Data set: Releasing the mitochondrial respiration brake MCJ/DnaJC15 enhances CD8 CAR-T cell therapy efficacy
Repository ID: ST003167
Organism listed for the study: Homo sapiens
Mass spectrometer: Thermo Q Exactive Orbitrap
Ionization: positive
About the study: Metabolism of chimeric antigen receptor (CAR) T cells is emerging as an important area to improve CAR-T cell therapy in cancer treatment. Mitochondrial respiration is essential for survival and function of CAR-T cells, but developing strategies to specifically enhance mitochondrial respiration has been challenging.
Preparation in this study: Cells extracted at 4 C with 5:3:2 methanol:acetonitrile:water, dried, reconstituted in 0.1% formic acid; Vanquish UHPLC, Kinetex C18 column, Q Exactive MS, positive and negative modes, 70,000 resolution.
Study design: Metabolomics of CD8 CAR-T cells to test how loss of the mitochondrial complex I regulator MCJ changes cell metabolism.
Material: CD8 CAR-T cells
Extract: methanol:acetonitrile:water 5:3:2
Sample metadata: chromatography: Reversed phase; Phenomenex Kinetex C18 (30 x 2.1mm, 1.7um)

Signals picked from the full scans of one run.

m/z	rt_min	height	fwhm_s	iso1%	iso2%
410.856	0.15	1.7e6	2	-	-
186.912	0.15	1.7e6	2	-	-
232.897	0.15	1.5e6	2	-	-
611.138	0.15	1.4e6	1	-	-
312.858	0.15	1.4e6	2	-	-
342.869	0.15	1.3e6	2	-	-
246.868	0.15	1.1e6	2	-	-
412.853	0.15	1.0e6	2	-	-
468.815	0.15	9.2e5	2	-	-
470.812	0.15	8.2e5	2	-	-
344.866	0.15	7.8e5	2	-	-
526.773	0.15	6.1e5	1	-	-
234.894	0.15	5.9e5	2	-	-
462.780	0.15	5.9e5	1	-	-
536.802	0.15	5.3e5	1	-	-
290.876	0.15	5.1e5	2	-	-
370.817	0.15	4.8e5	2	-	-
416.822	0.15	4.8e5	2	-	-
538.799	0.15	4.7e5	2	-	-
230.939	0.15	3.7e5	1	-	-
416.801	0.15	3.5e5	1	-	-
204.923	0.15	3.4e5	2	-	-
425.011	0.15	3.3e5	3	-	-
476.777	0.15	3.2e5	1	-	-
372.814	0.15	3.0e5	1	-	-
488.731	0.15	2.9e5	1	-	-
430.772	0.15	2.8e5	1	-	-
426.831	0.15	2.5e5	1	-	-
418.819	0.15	2.5e5	1	-	-
260.845	0.15	2.5e5	1	-	-
283.070	0.15	8.9e7	2	8	4
164.930	0.15	2.3e7	3	-	-
299.044	0.15	1.9e7	1	7	9
206.894	0.15	7.4e6	2	-	-
208.891	0.15	4.7e6	2	-	-
301.141	0.15	4.2e6	3	16	-
244.871	0.15	3.4e6	2	-	-
392.796	0.15	2.6e6	2	-	-
266.849	0.15	2.5e6	2	-	-
264.852	0.15	2.5e6	2	-	-
197.101	0.15	2.4e6	2	-	-
302.829	0.15	2.3e6	2	-	-
390.798	0.15	2.1e6	2	-	-
402.824	0.15	2.0e6	2	-	-
382.767	0.15	1.8e6	2	-	-
409.016	0.15	1.7e6	2	9	32
180.904	0.15	1.7e6	3	-	-
304.826	0.15	1.4e6	2	-	-
96.922	0.15	1.3e6	2	-	-
450.754	0.15	1.3e6	2	-	-
394.793	0.15	1.3e6	1	-	-
140.068	0.15	1.3e6	1	-	-
460.783	0.15	1.2e6	1	-	-
280.092	0.15	1.2e6	2	-	-
384.764	0.15	1.2e6	2	-	-
466.975	0.15	1.2e6	2	-	-
440.725	0.15	1.1e6	2	-	-
224.886	0.15	1.1e6	3	-	-
559.124	0.15	1.1e6	2	-	-
380.770	0.15	1.0e6	2	-	-
332.840	0.15	1.0e6	1	-	-
324.808	0.15	1.0e6	2	-	-
334.837	0.15	1.0e6	2	-	-
518.741	0.15	1.0e6	1	-	-
274.881	0.15	1.0e6	2	-	-
508.713	0.15	9.9e5	2	-	-
222.868	0.15	9.8e5	2	-	-
458.786	0.15	9.5e5	1	-	-
448.757	0.15	8.3e5	2	-	-
510.710	0.15	8.3e5	2	-	-
322.811	0.15	8.1e5	2	-	-
528.770	0.15	8.0e5	1	-	-
524.933	0.15	7.9e5	2	-	-
468.971	0.15	7.8e5	2	-	-
452.751	0.15	7.7e5	2	-	-
586.729	0.15	7.1e5	1	-	-
268.847	0.15	7.0e5	2	-	-
576.701	0.15	6.8e5	1	-	-
520.738	0.15	6.7e5	1	-	-
526.930	0.15	6.6e5	2	-	-
584.889	0.15	6.6e5	2	-	-
210.888	0.15	6.5e5	2	-	-
516.745	0.15	6.4e5	1	-	-
224.865	0.15	6.4e5	2	-	-
568.669	0.15	6.3e5	1	-	-
566.672	0.15	6.2e5	1	-	-
404.822	0.15	5.9e5	1	-	-
362.785	0.15	5.9e5	2	-	-
326.805	0.15	5.9e5	1	-	-
578.697	0.15	5.9e5	1	-	-
408.790	0.15	5.9e5	2	-	-
406.793	0.15	5.8e5	2	-	-
148.935	0.15	5.5e5	2	-	-
534.962	0.15	5.4e5	2	-	-
522.157	0.15	5.3e5	3	-	-
466.749	0.15	5.2e5	2	-	-
644.688	0.15	5.1e5	1	-	-
278.051	0.15	5.1e5	2	-	-
582.892	0.15	5.0e5	2	-	-
506.716	0.15	4.8e5	2	-	-
408.770	0.15	4.6e5	1	-	-
574.703	0.15	4.5e5	1	-	-
584.732	0.15	4.4e5	1	-	-
386.761	0.15	4.1e5	1	-	-
179.090	0.15	4.1e5	2	-	-
464.752	0.15	4.1e5	2	-	-
588.726	0.15	4.0e5	1	-	-
98.919	0.15	4.0e5	2	-	-
444.720	0.15	4.0e5	1	-	-
594.918	0.15	4.0e5	1	-	-
592.920	0.15	3.9e5	1	-	-
336.834	0.15	3.9e5	1	-	-
238.863	0.15	3.9e5	2	-	-
474.781	0.15	3.7e5	1	-	-
700.806	0.15	3.5e5	1	-	-
586.887	0.15	3.5e5	1	-	-
650.879	0.15	3.3e5	1	-	-
348.835	0.15	3.1e5	1	-	-
478.702	0.15	3.1e5	2	-	-
356.777	0.15	3.0e5	2	-	-
413.266	0.15	3.0e5	3	-	-
626.627	0.15	3.0e5	1	-	-
546.689	0.15	2.9e5	1	-	-
388.024	0.15	2.8e5	1	-	-
528.927	0.15	2.8e5	1	-	-
468.746	0.15	2.7e5	2	-	-
652.877	0.15	2.7e5	1	-	-
169.095	0.15	2.6e5	3	-	-
112.896	0.15	2.4e5	1	-	-
451.121	0.15	2.3e5	3	-	-
261.088	0.16	1.7e8	3	9	4
203.053	0.16	3.7e7	3	7	1
104.107	0.16	1.6e7	2	5	-
341.029	0.16	7.3e6	3	8	39
219.027	0.16	4.0e6	2	6	8
191.040	0.16	3.9e6	3	6	-
198.862	0.16	2.3e6	3	-	-
196.865	0.16	2.2e6	3	-	-
258.818	0.16	1.7e6	3	-	-
302.115	0.16	1.4e6	3	11	-
205.068	0.16	1.0e6	3	-	-
138.906	0.16	1.0e6	3	-	-
442.722	0.16	7.8e5	2	-	-
200.859	0.16	7.6e5	2	-	-
225.034	0.16	7.6e5	2	-	-
140.903	0.16	7.4e5	2	-	-
244.079	0.16	7.2e5	3	-	-
438.728	0.16	5.9e5	1	-	-
500.681	0.16	5.5e5	1	-	-
498.684	0.16	5.3e5	1	-	-
402.981	0.16	5.3e5	3	-	-
324.096	0.16	5.2e5	3	-	-
360.788	0.16	5.1e5	2	-	-
357.003	0.16	4.6e5	2	-	-
164.029	0.16	3.9e5	2	-	-
104.992	0.16	3.7e5	2	-	-
398.741	0.16	3.6e5	1	-	-
472.920	0.16	3.5e5	3	-	-
642.847	0.16	3.2e5	2	-	-
416.958	0.16	3.1e5	2	-	-
474.917	0.16	3.1e5	2	-	-
556.643	0.16	3.0e5	1	-	-
270.798	0.16	3.0e5	2	-	-
524.707	0.16	2.8e5	1	-	-
502.678	0.16	2.6e5	1	-	-
277.062	0.16	2.0e7	2	8	8
398.987	0.16	4.4e6	3	9	65
256.821	0.16	3.6e6	3	-	-
456.946	0.16	2.8e6	3	10	98
254.824	0.16	2.7e6	3	-	-
516.901	0.16	1.8e6	2	10	52
574.860	0.16	1.3e6	2	-	-
514.904	0.16	1.3e6	2	-	-
396.764	0.16	1.1e6	3	-	-
460.940	0.16	9.6e5	3	-	-
320.036	0.16	9.6e5	3	-	-
185.115	0.16	8.1e5	3	-	-
632.819	0.16	8.0e5	2	-	-
316.777	0.16	7.0e5	2	-	-
601.109	0.16	6.8e5	2	-	-
140.082	0.16	6.4e5	2	-	-
272.795	0.16	4.9e5	2	-	-
377.995	0.16	4.8e5	2	-	-
692.774	0.16	4.7e5	2	-	-
690.777	0.16	4.6e5	2	-	-
750.733	0.16	4.5e5	1	-	-
558.640	0.16	4.3e5	1	-	-
630.821	0.16	3.9e5	2	-	-
122.071	0.16	3.8e5	5	-	-
414.961	0.16	3.7e5	2	-	-
414.735	0.16	3.5e5	2	-	-
260.815	0.16	3.5e5	2	-	-
578.854	0.16	3.4e5	2	-	-
296.821	0.16	3.1e5	3	-	-
808.693	0.16	2.8e5	1	-	-
603.106	0.16	2.6e5	2	-	-
354.780	0.16	2.4e5	2	-	-
717.026	0.16	2.4e5	2	-	-
175.119	0.17	1.1e7	2	7	-
169.058	0.17	1.9e6	2	-	-
398.762	0.17	1.7e6	2	-	-
338.806	0.17	1.5e6	3	-	-
340.803	0.17	1.4e6	3	-	-
456.720	0.17	1.2e6	2	-	-
372.738	0.17	1.2e6	2	-	-
432.694	0.17	1.2e6	2	-	-
314.779	0.17	1.2e6	2	-	-
298.155	0.17	1.1e6	1	-	-
430.696	0.17	1.1e6	2	-	-
374.735	0.17	1.0e6	2	-	-
576.857	0.17	9.9e5	2	-	-
515.161	0.17	9.2e5	2	22	-
572.863	0.17	9.2e5	2	-	-
256.069	0.17	8.8e5	2	-	-
454.723	0.17	8.5e5	2	-	-
114.066	0.17	8.1e5	2	-	-
400.758	0.17	7.8e5	3	-	-
490.652	0.17	7.6e5	2	-	-
488.655	0.17	6.8e5	2	-	-
634.816	0.17	6.7e5	2	-	-
370.741	0.17	6.7e5	2	-	-
312.782	0.17	6.6e5	2	-	-
434.691	0.17	6.0e5	2	-	-
548.610	0.17	5.6e5	1	-	-
516.675	0.17	5.5e5	2	-	-
428.700	0.17	5.4e5	2	-	-
598.886	0.17	5.3e5	2	-	-
716.801	0.17	5.3e5	2	-	-
659.068	0.17	5.3e5	2	-	-
376.732	0.17	5.2e5	2	-	-
656.846	0.17	5.2e5	2	-	-
572.637	0.17	4.6e5	2	-	-
574.634	0.17	4.3e5	2	-	-
162.113	0.17	4.3e5	2	-	-
512.682	0.17	4.1e5	2	-	-
748.737	0.17	3.9e5	2	-	-
782.442	0.17	3.9e5	1	-	-
158.092	0.17	3.8e5	3	-	-
151.048	0.17	3.6e5	3	-	-
546.613	0.17	3.4e5	1	-	-
752.731	0.17	3.4e5	2	-	-
379.991	0.17	3.4e5	2	-	-
632.593	0.17	3.4e5	1	-	-
322.033	0.17	3.3e5	3	-	-
661.065	0.17	3.2e5	2	-	-
437.950	0.17	3.2e5	1	-	-
834.716	0.17	3.1e5	2	-	-
714.804	0.17	3.0e5	2	-	-
435.953	0.17	3.0e5	2	-	-
719.023	0.17	3.0e5	2	-	-
636.812	0.17	2.9e5	1	-	-
518.672	0.17	2.8e5	2	-	-
576.631	0.17	2.6e5	1	-	-
590.834	0.17	2.5e5	1	-	-
550.881	0.17	2.4e5	1	-	-
298.818	0.17	2.4e5	2	-	-
832.719	0.17	2.4e5	2	-	-
484.966	0.17	2.3e5	3	-	-
318.773	0.17	2.3e5	2	-	-
240.096	0.17	1.5e7	3	-	-
130.050	0.17	4.5e6	1	4	-
222.889	0.17	3.5e6	3	-	-
280.847	0.17	2.2e6	3	-	-
383.116	0.17	2.1e6	2	14	-
282.844	0.17	1.5e6	3	-	-
520.943	0.17	8.8e5	2	-	-
458.717	0.17	8.0e5	2	-	-
540.928	0.17	7.8e5	3	-	-
658.843	0.17	7.6e5	2	-	-
482.969	0.17	7.1e5	3	-	-
156.077	0.17	7.1e5	2	-	-
514.678	0.17	6.9e5	2	-	-
377.005	0.17	6.9e5	3	-	-
542.925	0.17	5.6e5	3	-	-
600.883	0.17	5.5e5	2	-	-
342.800	0.17	4.9e5	3	-	-
492.649	0.17	4.9e5	1	-	-
576.904	0.17	4.6e5	2	-	-
144.048	0.17	4.5e5	5	-	-
441.151	0.17	4.0e5	2	-	-
660.840	0.17	4.0e5	2	-	-
718.799	0.17	3.6e5	2	-	-
552.878	0.17	3.5e5	2	-	-
480.746	0.17	3.2e5	3	-	-
482.743	0.17	2.9e5	3	-	-
774.760	0.17	2.8e5	2	-	-
460.714	0.17	2.7e5	2	-	-
776.758	0.17	2.6e5	1	-	-
152.032	0.17	2.5e5	2	-	-
634.862	0.17	2.3e5	1	-	-
477.204	0.18	3.4e7	2	18	9
499.186	0.18	1.8e7	2	17	7
147.076	0.18	5.5e6	3	6	-
262.078	0.18	5.0e6	3	-	-
737.285	0.18	4.7e6	2	31	16
460.987	0.18	2.9e6	2	7	33
116.071	0.18	2.5e6	3	-	-
342.847	0.18	1.5e6	2	-	-
518.946	0.18	1.4e6	2	-	-
132.077	0.18	1.2e6	2	-	-
201.087	0.18	1.0e6	3	-	-
352.165	0.18	6.4e5	2	-	-
580.946	0.18	6.1e5	2	-	-
306.871	0.18	6.1e5	2	-	-
364.829	0.18	5.5e5	3	-	-
344.844	0.18	5.3e5	2	-	-
400.806	0.18	5.2e5	2	-	-
422.788	0.18	5.0e5	3	-	-
258.866	0.18	4.8e5	2	-	-
636.860	0.18	4.7e5	2	-	-
402.803	0.18	4.6e5	2	-	-
602.928	0.18	4.2e5	1	-	-
578.901	0.18	4.1e5	2	-	-
379.002	0.18	4.1e5	3	-	-
260.862	0.18	3.8e5	2	-	-
721.067	0.18	3.7e5	2	-	-
439.994	0.18	3.5e5	2	-	-
460.762	0.18	3.3e5	2	-	-
424.785	0.18	3.3e5	3	-	-
458.764	0.18	3.1e5	2	-	-
120.065	0.18	3.0e5	3	-	-
99.091	0.18	2.9e5	3	-	-
370.175	0.18	2.8e5	2	-	-
419.003	0.18	2.7e5	3	-	-
781.249	0.18	2.7e5	1	-	-
660.886	0.18	2.6e5	1	-	-
218.114	0.18	1.1e7	3	9	-
403.029	0.18	7.1e6	2	9	4
142.948	0.18	5.9e6	4	-	-
521.168	0.18	2.9e6	3	18	10
284.889	0.18	2.5e6	2	-	-
478.194	0.18	1.7e6	2	-	-
382.036	0.18	1.3e6	2	10	-
404.847	0.18	1.1e6	2	-	-
663.109	0.18	1.0e6	2	19	-
413.217	0.18	7.8e5	2	-	-
759.267	0.18	7.2e5	2	41	-
641.127	0.18	6.1e5	2	-	-
544.969	0.18	5.9e5	2	-	-
385.175	0.18	5.6e5	2	-	-
783.068	0.18	5.3e5	1	-	-
320.866	0.18	4.6e5	2	-	-
462.806	0.18	3.4e5	1	-	-
761.086	0.18	3.2e5	1	-	-
310.999	0.18	2.9e5	2	-	-
184.060	0.18	2.9e5	3	-	-
124.937	0.18	2.9e5	4	-	-
131.118	0.18	2.8e5	6	-	-
221.096	0.18	2.6e5	3	-	-
266.878	0.18	2.4e5	2	-	-
148.060	0.18	2.3e5	2	-	-
239.106	0.19	2.1e8	3	8	4
456.212	0.19	4.7e6	2	19	4
262.907	0.19	4.5e6	2	-	-
382.866	0.19	3.5e6	2	-	-
522.987	0.19	3.0e6	2	8	-
501.005	0.19	1.6e6	2	-	-
642.946	0.19	1.4e6	1	-	-
354.169	0.19	1.2e6	2	14	-
244.896	0.19	1.1e6	2	-	-
502.824	0.19	8.9e5	1	-	-
323.011	0.19	8.9e5	2	-	-
620.964	0.19	8.2e5	1	-	-
258.110	0.19	7.8e5	3	-	-
622.783	0.19	4.7e5	1	-	-
501.994	0.19	3.9e5	2	-	-
619.146	0.19	3.2e5	2	-	-
360.054	0.19	3.1e5	2	-	-
524.806	0.19	2.9e5	1	-	-
113.107	0.19	2.3e5	2	-	-
381.047	0.19	1.1e6	2	-	-
293.025	0.19	4.1e5	2	-	-
479.023	0.19	3.9e5	2	-	-
360.883	0.19	3.4e5	2	-	-
255.100	0.19	3.3e5	2	-	-
359.065	0.19	3.0e5	2	-	-
718.941	0.19	2.7e5	1	-	-
598.982	0.19	2.6e5	1	-	-
480.843	0.19	2.6e5	1	-	-
600.801	0.19	2.4e5	1	-	-
284.164	0.20	1.5e6	2	11	-
198.097	0.20	5.9e5	3	-	-
412.984	0.20	5.8e5	2	-	-
467.217	0.20	5.8e5	2	-	-
237.091	0.20	4.5e5	2	-	-
391.002	0.20	3.5e5	2	-	-
180.087	0.20	2.7e5	3	-	-
98.984	0.21	3.2e6	4	-	-
229.118	0.21	1.6e6	1	10	-
265.112	0.21	1.3e6	5	-	-
240.925	0.21	6.6e5	3	-	-
392.821	0.21	4.2e5	3	-	-
338.902	0.21	2.5e5	3	-	-
356.185	0.21	2.5e5	2	-	-
315.080	0.21	2.4e5	2	-	-
313.889	0.21	2.3e5	4	-	-
293.098	0.21	1.4e6	3	-	-
272.862	0.21	4.0e5	4	-	-
120.966	0.21	3.7e5	3	-	-
118.086	0.22	7.1e6	2	5	-
